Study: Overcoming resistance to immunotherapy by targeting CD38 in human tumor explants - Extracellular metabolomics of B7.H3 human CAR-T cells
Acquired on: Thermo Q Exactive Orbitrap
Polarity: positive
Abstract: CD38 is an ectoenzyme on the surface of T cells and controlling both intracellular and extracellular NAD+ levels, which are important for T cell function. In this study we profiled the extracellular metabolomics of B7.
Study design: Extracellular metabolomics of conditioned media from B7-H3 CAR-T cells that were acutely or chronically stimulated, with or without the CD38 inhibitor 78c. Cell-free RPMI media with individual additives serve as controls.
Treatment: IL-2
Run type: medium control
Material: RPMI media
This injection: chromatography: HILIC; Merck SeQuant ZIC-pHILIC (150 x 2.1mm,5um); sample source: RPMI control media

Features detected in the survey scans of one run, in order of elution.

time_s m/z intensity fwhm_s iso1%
504 229.130 8.0e5 14 -
504 303.090 8.0e5 13 -
504 286.064 6.7e5 12 -
504 408.061 6.5e5 13 -
504 390.178 6.3e5 7 30
504 494.152 6.3e5 8 -
504 387.019 5.8e5 13 -
504 251.039 5.7e5 13 -
504 226.082 4.5e5 36 -
504 493.156 4.3e5 9 -
504 577.085 3.7e5 9 -
504 334.140 3.3e5 14 -
504 210.088 3.1e5 33 -
504 372.155 3.0e5 7 -
504 233.028 2.9e5 14 -
505 287.060 2.7e6 13 -
505 440.157 2.4e6 13 26
505 373.151 1.1e6 10 -
505 228.196 1.1e6 68 -
505 499.108 8.3e5 9 -
505 218.077 6.1e5 9 -
505 394.137 4.9e5 10 -
505 382.064 4.5e5 10 -
505 411.107 4.5e5 8 -
505 325.016 4.4e5 10 -
505 498.111 4.0e5 10 -
505 384.167 3.9e5 16 -
505 171.149 3.2e5 79 -
506 225.048 1.2e6 9 -
506 196.061 4.6e5 11 -
506 212.104 4.4e5 33 -
506 344.091 3.4e5 7 -
507 276.144 2.4e6 10 14
507 187.072 1.7e6 10 -
507 137.035 9.9e5 12 -
507 178.123 5.3e5 62 -
507 354.103 5.1e5 25 -
507 199.083 5.0e5 10 -
507 139.050 4.7e5 13 -
507 186.160 4.6e5 45 -
507 376.085 3.7e5 51 -
507 190.119 3.6e5 13 -
507 129.055 3.2e5 20 -
507 169.061 3.0e5 18 -
507 159.077 2.9e5 17 -
509 256.093 2.5e6 10 14
509 167.045 1.4e6 10 -
509 127.050 1.1e6 11 -
509 252.108 5.5e5 10 -
509 177.089 5.3e5 13 -
509 230.114 4.6e5 14 -
509 194.093 4.2e5 30 -
509 175.085 4.2e5 9 -
509 115.075 3.5e5 58 -
509 448.110 3.5e5 8 -
509 247.058 3.4e5 8 -
509 221.113 3.0e5 8 -
510 327.109 7.5e5 10 -
510 222.097 6.0e5 13 -
511 160.061 2.2e6 10 -
511 344.135 1.4e6 11 21
511 258.110 1.0e6 13 -
511 296.098 7.3e5 16 -
511 303.119 6.9e5 10 -
511 211.019 4.6e5 7 -
511 258.045 4.4e5 11 -
512 349.091 1.9e6 8 -
512 129.066 1.7e6 10 -
512 189.087 1.6e6 14 -
512 298.094 1.4e6 8 -
512 326.089 1.2e6 8 -
512 172.061 9.9e5 16 -
512 155.045 9.4e5 13 -
512 250.092 8.2e5 15 -
512 130.098 6.9e5 14 -
512 303.049 6.5e5 6 -
512 209.004 5.9e5 9 -
512 171.077 5.9e5 33 -
512 166.071 5.8e5 13 -
512 287.135 5.3e5 14 -
512 333.060 4.5e5 7 -
512 348.095 4.5e5 7 -
512 194.111 4.4e5 13 -
512 193.134 4.3e5 39 -
512 297.098 4.0e5 5 -
512 365.065 3.6e5 6 -
512 102.091 3.4e5 11 -
512 291.119 3.3e5 23 -
512 248.076 3.2e5 15 -
512 207.072 2.9e5 15 -
513 262.129 2.5e6 9 14
513 405.190 1.7e6 33 18
513 277.103 1.5e6 11 -
513 143.045 1.2e6 8 -
513 333.093 5.6e5 6 -
513 190.071 5.3e5 9 -
513 142.050 4.7e5 11 -
513 331.044 4.5e5 7 -
513 164.092 4.3e5 13 -
513 209.056 3.5e5 7 -
513 203.103 3.5e5 16 -
513 188.071 3.2e5 6 -
514 239.139 3.2e6 39 13
514 241.130 3.2e6 10 14
514 147.077 2.1e6 10 -
514 393.118 2.0e6 6 -
514 235.092 1.6e6 8 -
514 275.087 1.2e6 8 -
514 377.086 1.1e6 7 -
514 202.071 1.0e6 14 -
514 346.079 1.0e6 6 -
514 325.052 9.1e5 8 -
514 233.063 9.1e5 11 -
514 697.995 7.8e5 22 133
514 207.098 7.4e5 15 -
514 201.087 7.3e5 17 -
514 228.098 5.4e5 10 -
514 140.071 5.0e5 17 -
514 260.124 4.5e5 14 -
514 164.056 4.2e5 14 -
514 285.058 3.9e5 9 -
514 195.061 3.8e5 14 -
514 338.342 3.8e5 16 -
514 228.087 3.7e5 8 -
514 304.101 3.4e5 6 -
514 230.027 3.4e5 8 -
514 275.124 3.2e5 6 -
514 244.095 2.9e5 6 -
515 390.106 2.0e6 7 -
515 286.140 1.9e6 9 13
515 372.131 1.3e6 7 -
515 375.071 1.3e6 7 -
515 363.050 1.3e6 6 -
515 388.162 1.3e6 7 -
515 148.061 1.1e6 23 -
515 183.087 9.9e5 10 -
515 382.151 9.6e5 6 -
515 186.076 9.0e5 10 -
515 220.082 8.4e5 15 -
515 216.087 7.6e5 9 -
515 346.124 6.4e5 14 -
515 470.168 6.4e5 7 -
515 218.066 5.9e5 9 -
515 371.135 4.8e5 7 -
515 166.090 4.5e5 14 -
515 451.050 4.4e5 6 -
515 374.075 4.4e5 7 -
515 142.123 4.3e5 51 -
515 262.092 4.2e5 10 -
515 160.024 3.9e5 11 -
515 218.102 3.7e5 11 -
515 129.102 3.7e5 15 -
515 324.110 3.7e5 5 -
515 213.094 3.5e5 21 -
515 192.051 3.1e5 9 -
515 168.066 3.0e5 18 -
517 370.115 2.9e6 8 12
517 341.124 2.4e6 6 -
517 307.066 1.9e6 16 12
517 407.076 1.7e6 6 -
517 204.087 1.6e6 10 -
517 495.077 1.2e6 5 -
517 306.030 8.3e5 6 -
517 369.119 8.1e5 7 -
517 289.055 7.5e5 17 -
517 323.000 6.4e5 6 -
517 446.094 5.7e5 6 -
517 190.144 3.8e5 9 -
517 261.060 3.3e5 10 -
517 243.049 3.3e5 17 -
517 198.076 3.2e5 11 -
518 301.075 3.1e6 9 -
518 319.077 2.7e6 11 16
518 490.121 1.6e6 6 21
518 246.061 1.3e6 8 -
518 489.125 7.1e5 7 -
518 227.055 6.5e5 11 -
518 142.086 5.7e5 23 -
518 406.079 5.4e5 7 -
518 574.196 4.3e5 7 -
518 380.048 4.0e5 7 -
518 474.089 3.5e5 6 -
518 200.055 3.3e5 9 -
518 209.045 3.2e5 10 -
519 315.088 7.2e5 13 -
519 368.136 7.1e5 11 -
519 248.113 4.9e5 14 -
519 147.040 3.9e5 9 -
519 716.027 3.1e5 11 -
519 412.143 3.0e5 8 -
520 273.108 4.1e5 14 -
520 263.087 3.4e5 16 -
520 255.067 3.2e5 7 -
521 299.135 7.4e5 13 -
521 333.099 6.7e5 9 -
521 364.123 2.9e5 11 -
522 144.102 1.9e6 16 12
522 351.158 1.7e6 11 23
522 191.103 1.2e6 14 -
522 186.149 5.8e5 17 -
